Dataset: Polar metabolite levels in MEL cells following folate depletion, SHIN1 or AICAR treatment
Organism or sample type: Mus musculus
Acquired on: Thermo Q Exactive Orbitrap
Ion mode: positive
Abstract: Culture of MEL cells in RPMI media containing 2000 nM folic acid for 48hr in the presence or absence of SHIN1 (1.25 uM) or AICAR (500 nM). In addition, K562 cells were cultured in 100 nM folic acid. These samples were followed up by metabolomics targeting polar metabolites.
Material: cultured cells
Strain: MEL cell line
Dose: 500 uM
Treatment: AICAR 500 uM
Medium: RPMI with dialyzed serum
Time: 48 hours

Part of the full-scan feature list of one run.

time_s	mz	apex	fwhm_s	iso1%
54	171.113	2.3e6	86	-
90	144.982	4.6e5	29	-
97	387.290	1.7e6	6	25
97	821.533	1.3e6	7	36
97	862.559	1.2e6	7	53
97	867.517	1.2e6	6	56
97	313.274	8.3e5	7	24
97	864.573	6.9e5	7	-
97	337.274	6.8e5	6	28
97	816.576	2.8e5	4	-
97	771.516	2.7e5	6	-
98	311.258	6.7e5	7	23
98	363.289	6.5e5	7	40
99	810.530	2.3e6	9	57
99	902.575	1.7e6	9	50
99	812.545	1.7e6	9	44
99	625.519	1.6e6	9	38
99	834.530	1.5e6	10	56
99	784.514	1.4e6	9	47
99	886.403	1.4e6	7	-
99	749.528	1.3e6	14	-
99	887.408	1.2e6	7	-
99	808.512	1.2e6	10	55
99	762.529	1.1e6	12	-
99	788.544	8.5e5	10	47
99	629.550	7.1e5	14	44
99	84.507	6.7e5	29	-
99	603.535	6.3e5	14	-
99	584.526	5.4e5	9	-
99	651.534	5.3e5	12	60
99	653.551	5.3e5	9	-
99	876.560	5.0e5	9	-
99	900.560	4.4e5	6	-
99	601.520	4.2e5	7	-
99	824.544	3.6e5	6	-
99	575.503	3.5e5	7	-
99	623.503	3.5e5	4	-
99	815.564	3.3e5	7	-
99	858.527	2.6e5	6	-
99	549.489	2.6e5	6	-
